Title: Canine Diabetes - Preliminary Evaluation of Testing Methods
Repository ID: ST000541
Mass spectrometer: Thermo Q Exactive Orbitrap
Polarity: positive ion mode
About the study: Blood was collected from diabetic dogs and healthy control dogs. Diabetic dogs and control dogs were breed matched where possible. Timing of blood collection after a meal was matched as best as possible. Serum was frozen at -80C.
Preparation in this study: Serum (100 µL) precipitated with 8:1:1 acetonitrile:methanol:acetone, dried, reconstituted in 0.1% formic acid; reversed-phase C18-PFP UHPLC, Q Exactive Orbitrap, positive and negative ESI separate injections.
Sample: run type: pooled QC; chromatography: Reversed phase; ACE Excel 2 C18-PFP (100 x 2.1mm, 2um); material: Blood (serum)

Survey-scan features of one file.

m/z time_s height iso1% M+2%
95.0438 36 6.8e5 - -
91.5237 36 6.2e5 - -
260.0094 36 4.9e5 - -
70.5143 36 4.1e5 - -
154.4968 36 4.0e5 - -
116.0017 36 3.6e5 - -
187.9863 36 3.2e5 - -
104.0303 36 3.0e5 - -
89.5450 36 2.8e5 - -
171.0060 36 2.8e5 - -
133.9833 36 2.8e5 - -
118.9838 36 2.5e5 - -
174.0243 36 2.0e6 14 17
73.5318 36 1.9e6 - -
123.0402 36 1.4e6 - -
82.0137 36 1.3e6 - -
187.0559 36 1.2e6 15 15
136.0079 36 9.8e5 - -
132.0139 36 9.2e5 - -
82.0222 36 7.8e5 - -
203.0332 36 7.8e5 - -
155.0298 36 7.3e5 - -
144.9920 36 6.7e5 - -
94.5455 36 6.5e5 - -
127.0026 36 5.9e5 - -
118.0347 36 5.7e5 11 -
114.0035 36 5.2e5 - -
92.5410 36 4.8e5 - -
104.5232 36 4.7e5 - -
142.9888 36 4.5e5 - -
170.0297 36 4.0e5 - -
90.0197 36 3.5e5 - -
116.9852 36 3.4e5 - -
92.0427 36 3.4e5 - -
72.0089 36 3.1e5 - -
124.0241 36 3.0e5 - -
134.9911 36 2.8e5 - -
138.9911 36 2.8e5 - -
120.0388 36 2.7e5 - -
80.0344 36 2.6e5 - -
